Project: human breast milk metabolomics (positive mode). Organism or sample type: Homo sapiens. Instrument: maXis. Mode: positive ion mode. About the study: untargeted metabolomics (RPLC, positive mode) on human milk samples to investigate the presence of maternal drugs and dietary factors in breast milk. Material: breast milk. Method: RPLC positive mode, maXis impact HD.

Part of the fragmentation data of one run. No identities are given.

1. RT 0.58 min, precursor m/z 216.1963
#m/z	INTENSITY
108.0709	611
109.0879	583
116.1039	769
130.0660	556
133.0739	1000
139.0203	528
140.9842	519
155.1102	880
158.0726	648
158.0903	546
167.0182	611
173.1083	611
174.1012	648
186.9345	815

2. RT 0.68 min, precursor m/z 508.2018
#m/z	INTENSITY
91.0408	116
93.0701	127
97.0276	117
111.0482	108
120.0806	1000
145.0474	133
149.0610	216
150.1519	105
163.0594	153
166.0867	742
167.0886	233
186.0788	108
279.0364	157
365.1034	305

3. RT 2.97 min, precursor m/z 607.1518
#m/z	INTENSITY
129.0999	79
155.0783	84
233.9811	81
264.9160	87
279.1007	91
301.0719	1000
302.0744	161
302.1147	79
351.0601	88
384.8650	91
430.8242	83
461.8933	92
473.9199	85
544.2261	99

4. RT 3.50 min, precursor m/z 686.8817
#m/z	INTENSITY
110.0708	216
119.0810	619
183.1500	643
195.0773	339
202.1170	159
211.1447	422
212.1020	161
230.1139	1000
252.1093	203
282.1796	376
308.1872	149
365.2078	190
379.1750	154
448.2242	149

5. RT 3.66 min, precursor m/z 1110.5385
#m/z	INTENSITY
171.0761	97
183.1471	135
189.1226	201
211.1453	235
219.1040	77
286.1761	1000
287.1787	110
693.3198	62
822.7584	70
869.6795	63
961.4568	72
962.4592	64
966.7698	66
1039.2319	104

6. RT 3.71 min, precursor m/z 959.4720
#m/z	INTENSITY
171.1107	42
183.1495	226
184.1521	52
189.1241	48
211.1446	265
286.1770	1000
287.1788	185
385.2430	45
672.3123	48
858.4003	67

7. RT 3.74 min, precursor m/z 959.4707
#m/z	INTENSITY
146.9735	63
159.1095	61
183.1490	344
189.1220	95
211.1453	123
242.1455	63
258.1044	69
286.1768	1000
287.1811	76
356.1710	67
385.2440	97
506.3499	69
658.3891	61
858.3986	92

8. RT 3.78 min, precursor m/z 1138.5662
#m/z	INTENSITY
120.0840	143
138.0629	189
138.0892	189
183.1519	189
186.0774	187
211.1464	214
286.1767	1000
287.1836	289
385.2396	171
793.7965	145
1000.1141	147
1013.9921	149
1037.7722	151
1043.1775	155

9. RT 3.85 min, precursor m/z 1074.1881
#m/z	INTENSITY
138.0571	78
158.9653	83
183.1525	121
189.1191	121
211.1438	186
244.0943	93
286.1765	1000
286.8014	87
287.1840	137
512.2287	82
658.2974	84
760.8558	86
815.2557	78
904.7847	85

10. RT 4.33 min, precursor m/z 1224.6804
#m/z	INTENSITY
172.1050	369
200.1026	852
242.1505	222
260.1082	278
296.1594	345
313.1874	1000
330.1795	237
426.2711	320
485.2364	222
707.4118	246
730.4092	222
784.9331	254
862.4812	405
1143.6625	280

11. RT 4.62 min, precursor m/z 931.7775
#m/z	INTENSITY
110.0706	290
129.1068	324
136.0763	533
157.0950	301
159.0933	290
198.1252	328
211.1461	1000
217.1360	294
226.1183	674
227.1015	343
245.1270	499
282.1854	337
507.2217	348
578.3038	311

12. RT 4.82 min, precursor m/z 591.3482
#m/z	INTENSITY
91.0567	56
105.0697	65
191.0850	51
233.1328	192
234.1352	53
278.1898	1000
279.1943	299

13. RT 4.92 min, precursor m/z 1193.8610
#m/z	INTENSITY
120.0821	361
169.1337	248
183.1493	698
197.1311	216
198.1268	445
201.1239	236
204.0891	263
211.1460	312
226.1189	1000
323.1703	354
327.1692	272
366.1430	279
436.2530	473
1144.6439	213

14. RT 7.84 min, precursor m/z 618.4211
#m/z	INTENSITY
89.0641	378
105.9878	419
136.0969	523
165.0924	401
190.9011	378
222.9162	390
247.2021	872
289.2538	419
322.9019	401
393.9739	506
416.9506	448
464.5501	384
476.0025	395
540.0064	1000

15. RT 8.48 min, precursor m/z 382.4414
#m/z	INTENSITY
87.0440	107
131.0270	78
135.1178	74
156.9580	86
158.9992	74
161.1521	89
184.8887	81
207.1492	76
210.1901	107
214.2533	161
215.2575	150
315.2009	98
380.2425	78
382.4423	1000

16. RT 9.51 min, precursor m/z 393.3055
#m/z	INTENSITY
100.0823	51
121.0311	62
135.8885	51
145.1073	48
149.0265	1000
150.0300	283
167.0371	54
281.1742	55
393.3067	206

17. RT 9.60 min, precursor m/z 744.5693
#m/z	INTENSITY
95.0881	128
111.1222	130
123.1201	230
137.1373	124
149.1368	92
184.0764	188
245.2315	120
263.2422	162
265.2522	90
306.2825	118
341.3093	88
603.5477	1000
604.5478	491
605.5617	349

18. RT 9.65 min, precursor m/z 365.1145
#m/z	INTENSITY
90.9794	123
161.1332	107
165.1729	130
172.1089	105
175.0816	137
183.1759	112
203.0546	101
217.0399	96
257.2315	105
264.2713	130
307.1190	103
327.3113	119
348.1115	96
365.1176	1000

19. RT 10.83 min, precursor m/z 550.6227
#m/z	INTENSITY
108.0626	69
179.0685	89
187.1456	80
216.9258	69
293.0385	82
299.3503	77
310.1910	85
389.1933	84
393.9529	68
405.3017	69
502.3843	72
547.4155	72
548.3553	68
550.6273	1000

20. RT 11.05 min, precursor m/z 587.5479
#m/z	INTENSITY
173.1125	96
199.1311	75
240.1662	72
273.1941	99
291.2379	78
341.1150	82
365.0885	107
381.2579	99
474.1962	96
539.4686	76
541.4835	74
585.4429	79
585.7411	96
587.5499	1000

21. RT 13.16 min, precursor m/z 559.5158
#m/z	INTENSITY
139.1094	95
181.0800	93
266.1402	87
289.1826	116
344.2209	82
408.2048	80
458.2772	93
495.2195	100
513.2747	78
513.3738	78
515.3362	83
515.4071	78
518.2812	80
559.5157	1000

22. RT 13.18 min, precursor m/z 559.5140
#m/z	INTENSITY
117.9606	66
225.1204	63
239.1260	84
351.2074	79
365.1035	63
373.1426	75
422.2309	66
473.0753	74
499.6035	85
515.3159	68
515.4199	75
557.4078	65
557.5685	62
559.5137	1000

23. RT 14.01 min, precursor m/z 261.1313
#m/z	INTENSITY
90.9746	87
107.0505	98
119.0840	91
122.0612	75
134.0972	90
147.1132	89
156.0824	93
167.0698	97
183.0880	94
184.1180	96
192.1390	109
219.1305	76
259.1164	123
261.1310	1000

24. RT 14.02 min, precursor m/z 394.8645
#m/z	INTENSITY
87.0420	152
107.9648	147
113.0749	128
158.9644	370
174.0844	128
191.1043	118
193.0853	100
194.0837	97
213.0053	102
226.9467	236
245.1114	116
261.1290	141
379.3162	215
393.2083	1000
